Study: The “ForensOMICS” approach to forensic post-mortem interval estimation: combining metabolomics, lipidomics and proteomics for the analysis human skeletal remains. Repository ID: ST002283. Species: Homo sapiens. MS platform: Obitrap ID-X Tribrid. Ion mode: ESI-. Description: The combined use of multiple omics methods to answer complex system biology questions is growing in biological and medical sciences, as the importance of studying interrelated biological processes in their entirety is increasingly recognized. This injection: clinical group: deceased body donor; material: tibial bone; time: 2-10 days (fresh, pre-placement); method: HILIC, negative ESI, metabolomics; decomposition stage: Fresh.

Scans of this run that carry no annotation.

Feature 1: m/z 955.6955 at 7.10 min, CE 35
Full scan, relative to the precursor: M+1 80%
{171.1014: 30%, 237.7621: 26%, 255.2316: 80%, 296.9738: 27%, 555.3889: 31%, 819.6302: 50%, 887.6204: 71%, 909.6469: 100%, 924.4291: 27%, 955.6865: 40%}

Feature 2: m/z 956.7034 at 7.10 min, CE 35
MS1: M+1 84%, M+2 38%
{213.8404: 27%, 242.9349: 28%, 281.2470: 100%, 385.1138: 26%, 659.8316: 27%, 707.6349: 31%, 800.6395: 30%, 853.9312: 31%, 911.6451: 30%, 913.7128: 36%}

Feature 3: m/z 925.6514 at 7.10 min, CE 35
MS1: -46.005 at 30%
{145.0866: 69%, 145.8691: 60%, 281.2473: 97%, 299.7670: 81%, 370.2522: 70%, 421.6714: 75%, 431.9064: 100%, 771.7079: 90%, 806.4908: 88%, 920.2499: 87%}

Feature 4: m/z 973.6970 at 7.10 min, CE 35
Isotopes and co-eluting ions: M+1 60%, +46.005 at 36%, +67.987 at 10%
{127.0393: 40%, 255.2315: 49%, 281.2468: 100%, 391.0824: 24%, 437.0925: 28%, 504.5404: 23%, 717.6155: 24%, 795.5588: 56%, 843.6313: 52%, 973.6908: 45%}

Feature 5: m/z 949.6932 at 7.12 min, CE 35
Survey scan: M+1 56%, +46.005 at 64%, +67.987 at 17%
{125.0964: 20%, 129.0549: 22%, 225.1117: 20%, 243.1227: 18%, 255.2315: 64%, 281.2470: 59%, 499.3614: 21%, 763.6057: 57%, 819.6315: 100%, 949.6829: 99%}

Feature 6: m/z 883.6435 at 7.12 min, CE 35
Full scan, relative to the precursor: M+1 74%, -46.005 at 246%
{221.7757: 42%, 234.9664: 42%, 334.3625: 48%, 643.8419: 58%, 675.3431: 58%, 705.4944: 100%, 752.1841: 47%, 782.7917: 60%, 857.7745: 47%, 883.6565: 63%}

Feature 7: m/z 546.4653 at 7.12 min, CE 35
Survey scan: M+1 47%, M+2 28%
{83.9516: 24%, 96.9782: 25%, 163.8425: 24%, 205.1192: 28%, 269.7023: 28%, 419.1729: 30%, 455.0800: 27%, 482.2964: 74%, 500.3068: 100%, 528.1708: 25%}

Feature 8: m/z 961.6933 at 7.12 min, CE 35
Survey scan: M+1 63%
{243.8052: 24%, 253.2151: 85%, 255.2309: 32%, 279.2319: 26%, 281.2471: 100%, 288.3341: 28%, 293.2109: 70%, 311.2502: 30%, 455.9803: 29%, 582.6435: 30%}

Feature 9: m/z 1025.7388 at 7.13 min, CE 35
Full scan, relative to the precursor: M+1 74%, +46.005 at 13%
{155.1064: 17%, 163.9100: 14%, 185.9476: 19%, 209.9315: 14%, 255.2322: 24%, 281.2467: 73%, 283.2628: 42%, 297.2416: 20%, 433.9358: 18%, 1025.7242: 100%}

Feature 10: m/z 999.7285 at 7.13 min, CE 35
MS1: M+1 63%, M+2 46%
{169.1225: 17%, 187.0962: 5%, 255.2314: 100%, 279.2308: 5%, 281.2469: 12%, 295.2263: 26%, 297.2417: 34%, 462.1814: 5%, 524.4911: 6%, 754.7062: 5%}

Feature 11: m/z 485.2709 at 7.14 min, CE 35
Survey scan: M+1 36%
{100.9330: 71%, 115.9200: 44%, 116.9278: 100%, 137.8994: 11%, 153.0221: 22%, 205.2386: 10%, 312.8485: 10%, 426.4821: 11%, 460.3715: 11%, 485.2715: 87%}

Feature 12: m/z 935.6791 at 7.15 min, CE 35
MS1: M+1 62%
{178.9646: 57%, 227.2005: 100%, 255.2316: 87%, 281.2479: 68%, 293.2113: 66%, 392.0814: 66%, 538.2185: 66%, 573.7915: 58%, 828.0193: 61%, 910.8479: 66%}

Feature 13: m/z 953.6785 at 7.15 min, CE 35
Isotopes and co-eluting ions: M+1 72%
{181.1223: 17%, 185.0766: 15%, 225.1121: 18%, 255.2318: 44%, 281.2476: 26%, 301.9788: 15%, 314.8772: 17%, 320.3506: 15%, 887.6187: 100%, 909.6458: 32%}

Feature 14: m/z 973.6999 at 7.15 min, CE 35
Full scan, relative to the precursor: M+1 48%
{127.0391: 27%, 197.1182: 14%, 255.2322: 28%, 256.8731: 13%, 281.2472: 100%, 693.0373: 16%, 795.5631: 33%, 843.6328: 95%, 911.6915: 15%, 973.6922: 24%}

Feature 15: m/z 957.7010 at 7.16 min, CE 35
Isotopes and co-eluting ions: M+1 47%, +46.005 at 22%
{255.2315: 31%, 259.7448: 12%, 281.2471: 74%, 494.7126: 9%, 520.7773: 10%, 641.5729: 9%, 829.6165: 13%, 889.6188: 13%, 913.7088: 100%, 957.6965: 57%}

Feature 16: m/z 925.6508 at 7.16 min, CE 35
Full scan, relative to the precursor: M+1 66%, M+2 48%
{106.9359: 49%, 127.0121: 60%, 134.8667: 69%, 159.0083: 82%, 211.8380: 80%, 227.9133: 98%, 282.7926: 77%, 390.7288: 87%, 523.1976: 92%, 705.1940: 100%}

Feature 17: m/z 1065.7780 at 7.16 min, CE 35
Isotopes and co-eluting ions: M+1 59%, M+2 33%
{144.9740: 26%, 162.9150: 24%, 224.8829: 31%, 243.8402: 38%, 281.2473: 100%, 502.9284: 37%, 597.5647: 34%, 862.6524: 33%}

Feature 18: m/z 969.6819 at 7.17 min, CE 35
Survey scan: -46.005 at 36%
{173.0314: 60%, 226.1785: 72%, 255.2312: 92%, 281.2473: 100%, 459.0330: 63%, 488.4742: 79%, 533.6718: 69%, 692.8598: 82%, 732.5537: 72%, 746.1511: 65%}

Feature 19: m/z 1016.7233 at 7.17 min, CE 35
{136.1685: 56%, 182.2260: 76%, 255.2317: 88%, 281.2470: 100%, 330.3190: 80%, 543.0211: 92%, 832.4017: 92%}

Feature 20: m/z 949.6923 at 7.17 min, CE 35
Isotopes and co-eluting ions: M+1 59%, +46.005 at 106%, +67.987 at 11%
{125.0964: 15%, 129.0549: 14%, 243.1225: 20%, 255.2316: 45%, 281.2468: 43%, 327.0747: 15%, 763.6020: 29%, 819.6279: 32%, 824.8780: 14%, 949.6837: 100%}

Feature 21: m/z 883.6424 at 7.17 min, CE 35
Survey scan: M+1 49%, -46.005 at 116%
{129.9743: 36%, 152.8040: 37%, 161.8616: 38%, 197.8848: 43%, 261.8268: 44%, 276.9012: 48%, 288.1372: 41%, 613.4933: 46%, 705.4944: 100%, 819.5748: 62%}

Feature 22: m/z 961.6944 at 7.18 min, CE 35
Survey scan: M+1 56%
{253.2157: 100%, 255.2315: 39%, 281.2470: 22%, 293.2107: 57%, 295.2264: 24%, 309.2047: 24%, 367.0171: 14%, 552.0169: 15%, 913.8899: 17%, 915.6858: 24%}

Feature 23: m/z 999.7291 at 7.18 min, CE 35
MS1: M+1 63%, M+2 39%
{169.1224: 12%, 181.1219: 8%, 255.2315: 100%, 281.2468: 15%, 295.2261: 13%, 297.2418: 29%, 307.1896: 12%, 404.7748: 8%, 637.4766: 8%, 709.8411: 8%}

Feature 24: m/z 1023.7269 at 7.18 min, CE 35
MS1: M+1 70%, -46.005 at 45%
{210.9051: 38%, 250.2469: 37%, 281.2469: 100%, 283.2617: 85%, 344.2260: 36%, 407.3156: 38%, 537.3906: 42%, 625.8855: 44%, 651.3661: 43%, 741.7172: 46%}

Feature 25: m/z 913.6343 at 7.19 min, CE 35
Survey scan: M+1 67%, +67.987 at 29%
{181.1226: 25%, 225.1118: 27%, 281.2471: 52%, 299.1490: 12%, 581.4035: 18%, 635.3482: 12%, 671.5517: 12%, 845.6476: 82%, 867.5985: 23%, 913.6356: 100%}

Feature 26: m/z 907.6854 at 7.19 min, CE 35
{115.0757: 26%, 209.1942: 27%, 255.2312: 73%, 281.2471: 100%, 407.9976: 28%, 499.3625: 39%, 599.4117: 27%, 735.5720: 31%, 861.6424: 83%, 907.6727: 71%}

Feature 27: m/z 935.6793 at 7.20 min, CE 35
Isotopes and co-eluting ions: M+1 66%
{103.0762: 29%, 159.9767: 35%, 227.2000: 100%, 293.2115: 47%, 302.2373: 46%, 311.3244: 44%, 314.2980: 46%, 882.0259: 47%}

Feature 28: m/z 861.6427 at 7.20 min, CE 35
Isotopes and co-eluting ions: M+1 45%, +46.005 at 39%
{255.2321: 18%, 281.2469: 100%, 282.2501: 18%, 283.2615: 19%, 302.9421: 16%, 345.2162: 15%, 411.0502: 18%, 513.4029: 19%, 599.4164: 20%, 817.6158: 45%}

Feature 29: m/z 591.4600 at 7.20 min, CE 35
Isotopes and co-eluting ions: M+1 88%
{85.8719: 85%, 156.7993: 94%, 214.9391: 91%, 323.1168: 100%, 402.7424: 94%, 580.1596: 92%}

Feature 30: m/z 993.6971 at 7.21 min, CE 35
{244.7706: 17%, 245.0904: 18%, 255.2320: 27%, 281.2472: 25%, 284.2226: 17%, 331.8748: 19%, 746.7463: 22%, 912.8573: 19%, 920.4843: 20%, 993.7047: 100%}

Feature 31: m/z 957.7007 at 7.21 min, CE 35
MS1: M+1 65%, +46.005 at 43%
{213.0767: 38%, 281.2467: 100%, 287.9168: 42%, 311.0259: 42%, 478.1199: 47%, 595.8898: 48%, 796.6675: 47%, 913.7152: 93%, 936.9158: 45%, 957.7102: 92%}

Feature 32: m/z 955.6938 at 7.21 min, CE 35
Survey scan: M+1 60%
{205.2635: 26%, 206.8757: 32%, 220.7499: 27%, 230.0621: 27%, 255.2320: 55%, 311.7872: 27%, 377.3918: 27%, 409.4175: 27%, 887.6192: 40%, 909.6418: 100%}

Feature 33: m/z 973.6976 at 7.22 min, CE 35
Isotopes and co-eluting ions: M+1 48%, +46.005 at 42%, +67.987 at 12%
{182.0145: 20%, 281.2470: 70%, 419.2512: 20%, 579.3867: 25%, 619.8984: 21%, 633.3884: 22%, 653.2296: 20%, 795.5579: 48%, 843.6313: 100%, 866.7982: 20%}

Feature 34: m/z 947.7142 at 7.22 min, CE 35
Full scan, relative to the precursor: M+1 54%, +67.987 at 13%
{115.0757: 30%, 201.8462: 27%, 245.9793: 24%, 255.2315: 100%, 266.1845: 26%, 275.3370: 24%, 281.2472: 79%, 763.6050: 48%, 777.5889: 25%, 819.6318: 64%}

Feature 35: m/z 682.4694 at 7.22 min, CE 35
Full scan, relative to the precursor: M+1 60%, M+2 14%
{100.9328: 89%, 115.9198: 54%, 146.1911: 7%, 158.9743: 100%, 243.9749: 7%, 261.7241: 8%, 262.7158: 6%, 409.8525: 7%, 436.2211: 7%, 480.3695: 7%}

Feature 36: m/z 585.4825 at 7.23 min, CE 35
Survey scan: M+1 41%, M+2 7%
{96.0665: 34%, 139.0064: 100%, 212.9252: 46%, 525.2223: 40%}

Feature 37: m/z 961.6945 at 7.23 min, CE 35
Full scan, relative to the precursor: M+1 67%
{253.2158: 100%, 255.2314: 16%, 281.2471: 22%, 293.2105: 53%, 295.2261: 30%, 445.1947: 12%, 501.3330: 11%, 570.6586: 12%, 692.7970: 12%, 915.6899: 21%}

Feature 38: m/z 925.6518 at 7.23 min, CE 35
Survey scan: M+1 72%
{136.1341: 60%, 195.8699: 80%, 251.1207: 75%, 281.2474: 93%, 315.6839: 78%, 334.8296: 100%, 339.7974: 81%, 353.1756: 89%, 397.8224: 84%, 863.5604: 93%}

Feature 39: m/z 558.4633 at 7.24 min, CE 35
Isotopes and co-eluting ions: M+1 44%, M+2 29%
{74.9373: 46%, 110.9349: 46%, 124.0540: 44%, 165.0480: 42%, 272.8068: 47%, 372.3308: 51%, 500.1111: 49%, 558.4629: 100%}

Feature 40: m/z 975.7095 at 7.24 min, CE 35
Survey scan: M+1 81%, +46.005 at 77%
{118.0624: 16%, 225.1131: 19%, 255.2317: 31%, 281.2468: 100%, 438.8657: 20%, 525.3766: 21%, 665.3534: 26%, 845.6469: 70%, 975.7059: 80%}

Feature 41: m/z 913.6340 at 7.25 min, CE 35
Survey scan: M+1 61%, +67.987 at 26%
{181.1225: 22%, 281.2470: 52%, 392.0716: 11%, 472.9679: 12%, 581.4038: 14%, 690.7631: 13%, 777.5326: 14%, 845.6475: 45%, 867.5984: 53%, 913.6378: 100%}

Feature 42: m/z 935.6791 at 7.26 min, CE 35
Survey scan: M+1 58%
{217.9840: 85%, 227.2003: 94%, 244.8094: 87%, 317.1779: 94%, 318.9461: 100%}

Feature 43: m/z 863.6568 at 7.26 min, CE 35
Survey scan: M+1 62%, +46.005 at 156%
{255.2313: 22%, 281.2469: 38%, 320.9656: 10%, 427.8526: 10%, 443.1666: 10%, 485.7493: 11%, 771.4680: 10%, 811.8256: 12%, 817.6201: 12%, 863.6558: 100%}

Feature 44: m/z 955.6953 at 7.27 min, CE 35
{114.9071: 21%, 223.1630: 33%, 255.2317: 40%, 359.8165: 38%, 546.2843: 34%, 606.9764: 37%, 607.4429: 33%, 909.6428: 100%, 940.8500: 36%}

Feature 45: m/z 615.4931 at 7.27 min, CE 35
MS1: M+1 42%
{147.2873: 17%, 147.2971: 18%, 147.3070: 29%, 147.3170: 45%, 147.3272: 22%, 147.3351: 16%, 166.8528: 13%, 173.4076: 100%, 226.4554: 13%, 245.0148: 13%}

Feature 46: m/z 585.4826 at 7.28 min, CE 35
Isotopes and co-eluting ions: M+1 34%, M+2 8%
{139.0062: 100%, 153.9031: 84%, 239.0602: 88%}

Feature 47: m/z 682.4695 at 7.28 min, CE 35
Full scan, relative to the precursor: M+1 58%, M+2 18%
{100.9329: 81%, 115.9199: 49%, 158.9745: 100%}

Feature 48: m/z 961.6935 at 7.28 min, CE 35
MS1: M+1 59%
{253.2158: 100%, 255.2310: 18%, 281.2466: 53%, 287.2835: 15%, 293.2106: 63%, 295.2261: 55%, 457.2138: 17%, 495.8810: 16%, 517.9695: 17%, 649.5967: 18%}

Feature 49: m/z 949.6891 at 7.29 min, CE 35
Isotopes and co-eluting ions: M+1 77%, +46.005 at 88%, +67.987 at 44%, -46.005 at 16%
{235.8396: 35%, 255.2310: 67%, 281.2471: 77%, 328.3290: 39%, 435.4508: 38%, 488.9459: 45%, 531.9700: 38%, 819.6271: 73%, 821.4455: 37%, 949.6824: 100%}

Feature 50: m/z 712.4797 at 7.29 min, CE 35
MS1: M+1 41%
{85.9187: 9%, 100.9336: 96%, 115.9208: 46%, 118.8513: 9%, 158.9756: 100%, 188.1084: 9%, 195.1546: 9%, 677.5682: 10%}

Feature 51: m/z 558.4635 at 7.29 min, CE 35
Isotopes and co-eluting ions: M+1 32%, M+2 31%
{76.0477: 100%, 279.9327: 82%, 522.0399: 81%, 542.8884: 92%}

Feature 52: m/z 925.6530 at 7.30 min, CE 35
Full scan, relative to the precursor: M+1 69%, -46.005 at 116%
{119.9202: 50%, 167.9279: 63%, 170.0057: 67%, 287.3352: 84%, 322.0459: 75%, 627.7089: 100%, 645.4311: 84%}

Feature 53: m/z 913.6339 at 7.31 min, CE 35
{120.0750: 27%, 163.8344: 29%, 271.9931: 35%, 281.2470: 90%, 434.3065: 40%, 537.3640: 39%, 656.4429: 40%, 845.6483: 100%, 867.5989: 90%, 913.6381: 59%}

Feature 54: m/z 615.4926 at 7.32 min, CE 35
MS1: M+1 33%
{96.5194: 9%, 173.4061: 100%, 216.6766: 7%, 218.4215: 10%, 233.6342: 8%, 332.7390: 10%, 381.5553: 8%, 464.3178: 9%}

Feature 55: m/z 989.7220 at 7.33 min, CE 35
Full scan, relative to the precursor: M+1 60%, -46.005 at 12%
{279.2309: 49%, 281.2471: 100%, 293.2105: 66%, 332.4110: 35%, 445.2469: 35%, 527.8022: 37%, 586.2781: 36%, 710.7063: 38%, 843.6219: 43%, 961.8480: 41%}

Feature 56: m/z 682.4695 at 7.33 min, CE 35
{100.9328: 100%, 113.0238: 27%, 115.9200: 20%, 158.9744: 76%, 192.9919: 15%, 225.7648: 18%, 304.2025: 16%, 437.7138: 17%, 440.4932: 17%, 601.0553: 15%}

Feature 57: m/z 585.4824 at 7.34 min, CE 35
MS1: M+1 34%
{96.9594: 78%, 139.0065: 100%, 143.0385: 94%, 157.9653: 73%, 228.7604: 72%, 280.8319: 77%, 299.8621: 72%, 486.1404: 92%, 568.9965: 78%}

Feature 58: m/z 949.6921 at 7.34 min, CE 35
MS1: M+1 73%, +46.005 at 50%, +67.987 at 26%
{255.2319: 83%, 281.2470: 100%, 287.0618: 53%, 319.3515: 52%, 399.2905: 49%, 482.9638: 53%, 541.4401: 50%, 763.6061: 86%, 774.8615: 52%, 949.6952: 93%}

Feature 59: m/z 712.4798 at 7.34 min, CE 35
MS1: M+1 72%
{100.9337: 78%, 115.9205: 41%, 158.9756: 100%, 166.8190: 27%, 342.9814: 20%, 360.3062: 20%, 428.1713: 22%, 486.8393: 23%}

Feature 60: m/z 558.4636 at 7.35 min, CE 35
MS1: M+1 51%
{73.7195: 8%, 92.6595: 9%, 92.6639: 9%, 118.7231: 9%, 151.2524: 10%, 152.5377: 9%, 173.4067: 100%, 356.2129: 11%, 389.8931: 9%, 520.9387: 9%}

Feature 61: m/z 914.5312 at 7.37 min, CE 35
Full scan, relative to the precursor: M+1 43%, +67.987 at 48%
{106.8707: 16%, 112.9848: 100%, 127.8790: 16%, 193.0209: 22%, 214.0782: 25%, 224.0141: 22%, 282.0262: 26%, 344.9891: 25%, 789.0273: 27%, 846.6503: 58%}

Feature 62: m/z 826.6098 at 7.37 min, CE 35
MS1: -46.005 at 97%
{152.0882: 65%, 159.0655: 66%, 226.2165: 90%, 279.2311: 98%, 281.2466: 72%, 286.0900: 73%, 293.0727: 85%, 329.0834: 100%, 504.5863: 87%, 692.7131: 86%}

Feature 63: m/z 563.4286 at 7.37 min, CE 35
{127.9062: 11%, 138.8549: 12%, 146.0734: 13%, 254.9572: 14%, 302.1133: 14%, 328.7234: 13%, 514.9714: 13%, 535.0655: 14%, 563.4302: 100%}

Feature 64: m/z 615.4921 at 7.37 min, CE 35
{212.0649: 76%, 212.2441: 85%, 271.8633: 77%, 292.3368: 90%, 479.2856: 100%, 508.1710: 90%, 604.1700: 85%}

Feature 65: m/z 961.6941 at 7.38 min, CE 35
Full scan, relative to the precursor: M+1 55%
{253.2158: 100%, 255.2310: 20%, 281.2473: 50%, 293.2109: 45%, 295.2266: 29%, 312.2304: 17%, 352.3543: 19%, 370.3513: 16%, 703.3285: 19%, 865.7181: 17%}

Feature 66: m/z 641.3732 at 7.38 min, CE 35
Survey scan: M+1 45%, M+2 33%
{191.0243: 20%, 208.9036: 19%, 280.2575: 20%, 441.1097: 19%, 463.2715: 18%, 464.2749: 23%, 465.2713: 92%, 505.3157: 21%, 507.3187: 99%, 597.3690: 100%}

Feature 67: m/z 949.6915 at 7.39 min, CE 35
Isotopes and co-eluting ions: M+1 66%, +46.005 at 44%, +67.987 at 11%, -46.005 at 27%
{171.1013: 31%, 255.2305: 57%, 281.2467: 79%, 327.0733: 33%, 463.7679: 28%, 478.1249: 32%, 516.7185: 29%, 546.6351: 30%, 561.5825: 29%, 949.6918: 100%}

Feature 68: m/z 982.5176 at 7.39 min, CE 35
{106.9108: 20%, 112.9849: 100%, 164.0240: 31%, 255.2311: 38%, 273.8513: 28%, 360.6584: 31%, 873.0134: 34%}

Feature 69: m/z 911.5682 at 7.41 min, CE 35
{112.9849: 100%, 127.9832: 16%, 180.9720: 27%, 265.8090: 18%, 276.3358: 21%, 306.9496: 20%, 313.3849: 23%, 715.5726: 67%, 899.0076: 23%}

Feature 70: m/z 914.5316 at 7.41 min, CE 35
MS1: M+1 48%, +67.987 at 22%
{112.9848: 100%, 146.1372: 19%, 159.9765: 19%, 172.8639: 19%, 281.2474: 48%, 331.3684: 26%, 714.6399: 27%, 846.6502: 97%, 868.6044: 65%}

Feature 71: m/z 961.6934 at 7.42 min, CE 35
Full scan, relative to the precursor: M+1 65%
{106.8560: 20%, 169.2068: 23%, 170.9465: 24%, 199.8651: 22%, 253.2157: 68%, 255.2316: 36%, 281.2471: 100%, 293.2108: 33%, 336.8542: 21%, 466.2064: 27%}

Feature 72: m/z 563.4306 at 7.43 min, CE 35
{162.1463: 43%, 178.0993: 38%, 178.9855: 45%, 194.2319: 46%, 367.3991: 42%, 520.9131: 42%, 563.4293: 100%}

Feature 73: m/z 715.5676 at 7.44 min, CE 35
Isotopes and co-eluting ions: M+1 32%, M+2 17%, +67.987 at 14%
{86.0052: 85%, 187.1768: 100%, 204.8550: 98%, 286.7012: 91%, 308.6875: 97%, 358.3737: 85%, 448.2025: 100%, 480.6691: 98%, 618.5399: 99%}

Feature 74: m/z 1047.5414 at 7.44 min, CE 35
{106.8718: 52%, 112.9849: 89%, 153.1703: 76%, 159.1286: 90%, 170.1306: 77%, 414.3750: 85%, 450.3755: 95%, 493.7393: 97%, 500.3130: 84%, 627.0090: 100%}

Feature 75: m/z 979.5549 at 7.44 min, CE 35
{112.9849: 100%, 179.2334: 39%, 255.2320: 53%, 281.2464: 53%, 288.9851: 43%, 413.9095: 41%, 437.8898: 41%, 444.4985: 40%, 601.9816: 44%, 819.4300: 43%}

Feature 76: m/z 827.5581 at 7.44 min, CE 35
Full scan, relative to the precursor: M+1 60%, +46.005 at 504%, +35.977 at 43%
{96.9594: 100%, 196.1727: 31%, 249.1049: 30%, 405.4481: 34%, 537.9745: 30%, 631.3274: 35%, 688.8456: 37%, 701.1511: 31%, 780.7424: 31%, 827.5610: 100%}

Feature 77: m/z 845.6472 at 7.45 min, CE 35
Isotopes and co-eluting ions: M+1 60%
{112.9848: 73%, 181.1222: 47%, 225.1116: 39%, 226.1154: 33%, 243.1225: 29%, 281.2467: 100%, 282.2503: 51%, 582.4076: 35%, 583.4114: 52%, 783.5760: 33%}

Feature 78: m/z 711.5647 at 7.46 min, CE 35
{83.0028: 86%, 111.1373: 88%, 118.1127: 80%, 418.3814: 100%, 647.3374: 96%}

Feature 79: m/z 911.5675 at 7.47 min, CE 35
{112.9848: 100%, 135.8494: 14%, 180.9717: 18%, 452.2031: 14%, 484.1214: 15%, 556.3450: 14%, 587.0513: 16%, 690.5192: 13%, 715.5732: 76%, 738.9607: 13%}

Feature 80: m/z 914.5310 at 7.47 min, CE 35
{112.9846: 43%, 191.9339: 34%, 206.1099: 42%, 243.0444: 47%, 265.3103: 39%, 281.2469: 58%, 372.6661: 42%, 778.5367: 47%, 846.6507: 100%, 868.5931: 83%}

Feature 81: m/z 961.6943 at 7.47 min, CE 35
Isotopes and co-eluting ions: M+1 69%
{253.2157: 66%, 261.7794: 27%, 281.2468: 100%, 291.1946: 31%, 293.2105: 46%, 306.7176: 34%, 362.7429: 30%, 403.3774: 24%, 564.9995: 26%, 688.5861: 32%}

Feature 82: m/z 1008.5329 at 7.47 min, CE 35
{106.8812: 28%, 112.9848: 100%, 149.0161: 31%, 272.0213: 41%, 374.9671: 40%, 556.2912: 43%, 593.8389: 47%, 697.3090: 44%, 883.6074: 39%, 895.3903: 46%}

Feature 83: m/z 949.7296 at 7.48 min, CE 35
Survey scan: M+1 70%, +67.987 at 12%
{115.0758: 82%, 200.1789: 66%, 206.8214: 56%, 246.7238: 63%, 255.2312: 100%, 281.2472: 86%, 355.9929: 66%, 455.4138: 66%, 602.4433: 70%, 826.0126: 69%}

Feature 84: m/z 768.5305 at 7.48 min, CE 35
{111.0808: 20%, 255.2316: 52%, 439.1724: 18%, 471.2967: 18%, 539.0631: 18%, 599.8170: 21%, 716.5762: 100%, 718.5342: 37%, 718.8406: 19%, 722.5623: 62%}

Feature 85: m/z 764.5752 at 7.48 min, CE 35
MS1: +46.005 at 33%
{168.0419: 16%, 255.2313: 4%, 607.9854: 3%, 627.5181: 5%, 628.5197: 8%, 629.5201: 32%, 715.5724: 100%, 715.6445: 4%, 719.3720: 6%, 719.5701: 18%}

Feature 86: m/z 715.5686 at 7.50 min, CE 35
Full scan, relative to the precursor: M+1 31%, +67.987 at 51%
{85.0295: 36%, 91.9517: 39%, 93.8682: 37%, 97.9878: 40%, 111.0862: 39%, 416.9456: 46%, 485.7734: 41%, 715.5787: 100%}

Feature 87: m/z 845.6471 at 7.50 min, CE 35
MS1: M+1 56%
{112.9848: 31%, 181.1228: 25%, 217.0857: 24%, 225.1120: 52%, 255.2315: 33%, 281.2467: 100%, 282.2503: 42%, 582.4072: 36%, 583.4127: 31%, 783.5786: 33%}

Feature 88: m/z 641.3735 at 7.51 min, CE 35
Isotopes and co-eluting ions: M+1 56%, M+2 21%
{126.8394: 15%, 185.2021: 16%, 379.8558: 17%, 463.2704: 28%, 464.2762: 25%, 465.2717: 48%, 505.3185: 18%, 506.3204: 21%, 507.3196: 52%, 597.3682: 100%}

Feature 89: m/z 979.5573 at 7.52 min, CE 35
{112.9851: 85%, 202.9408: 63%, 232.9806: 62%, 255.2314: 100%, 299.9477: 62%, 343.8704: 64%, 410.3024: 63%, 528.6250: 63%, 633.4819: 69%, 717.8032: 72%}

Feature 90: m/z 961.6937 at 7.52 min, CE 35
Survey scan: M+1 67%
{125.0962: 26%, 174.9552: 23%, 253.2163: 29%, 255.2315: 100%, 281.2472: 83%, 282.2498: 32%, 300.9853: 31%, 315.2932: 25%, 347.3746: 27%, 621.1697: 26%}

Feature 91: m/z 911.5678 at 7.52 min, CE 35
{112.9850: 88%, 120.0623: 32%, 148.0066: 39%, 213.2667: 46%, 255.2325: 50%, 429.4532: 52%, 597.0150: 52%, 689.2924: 53%, 715.5741: 100%, 744.1296: 58%}

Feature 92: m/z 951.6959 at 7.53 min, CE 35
{96.9596: 4%, 238.2062: 4%, 255.2312: 9%, 281.2482: 5%, 288.2262: 4%, 308.3021: 4%, 350.3949: 4%, 600.8589: 4%, 658.5942: 4%, 951.6935: 100%}

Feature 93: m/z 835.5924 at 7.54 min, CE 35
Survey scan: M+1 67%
{255.2303: 10%, 281.2470: 9%, 293.8209: 9%, 294.0209: 9%, 303.9262: 8%, 520.2695: 8%, 525.4233: 9%, 616.2702: 9%, 699.5574: 100%, 789.6077: 60%}

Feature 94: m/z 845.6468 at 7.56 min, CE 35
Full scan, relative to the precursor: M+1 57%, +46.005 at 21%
{125.0377: 36%, 144.0120: 37%, 243.1228: 46%, 281.2467: 100%, 282.2505: 75%, 412.0212: 43%, 467.3351: 43%, 479.1337: 44%, 561.8911: 39%, 583.4136: 80%}

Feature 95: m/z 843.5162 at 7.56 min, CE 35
{112.9847: 58%, 113.0237: 21%, 151.1805: 20%, 182.1850: 21%, 247.2390: 22%, 256.7879: 23%, 281.2472: 32%, 568.8036: 24%, 715.5746: 39%, 775.5296: 100%}

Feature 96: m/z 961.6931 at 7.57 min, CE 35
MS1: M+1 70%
{97.1153: 11%, 169.9058: 17%, 174.9549: 25%, 255.2310: 77%, 279.2310: 22%, 281.2471: 100%, 444.3754: 25%, 598.2274: 21%, 897.6811: 27%, 906.0079: 22%}

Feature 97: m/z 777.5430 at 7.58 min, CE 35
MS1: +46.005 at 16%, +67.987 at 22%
{125.0962: 24%, 187.0957: 10%, 227.2002: 19%, 255.2310: 24%, 499.3586: 11%, 660.6588: 10%, 709.5538: 19%, 716.5732: 11%, 717.5763: 65%, 777.5439: 100%}

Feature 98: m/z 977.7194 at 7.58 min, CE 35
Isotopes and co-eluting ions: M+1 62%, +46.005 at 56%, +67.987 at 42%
{115.0757: 7%, 125.0962: 8%, 171.1012: 7%, 255.2312: 9%, 281.2469: 25%, 406.0082: 6%, 693.9717: 6%, 926.8508: 6%, 953.2613: 6%, 977.7084: 100%}

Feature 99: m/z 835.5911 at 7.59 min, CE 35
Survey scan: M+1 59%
{255.2321: 11%, 281.2462: 14%, 283.2625: 11%, 286.8799: 9%, 302.7773: 8%, 509.4969: 9%, 588.5156: 9%, 699.5579: 100%, 789.6078: 63%, 803.0012: 9%}

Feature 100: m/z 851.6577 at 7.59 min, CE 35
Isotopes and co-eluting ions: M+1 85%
{168.0420: 14%, 255.2314: 4%, 682.0833: 3%, 793.6191: 100%}
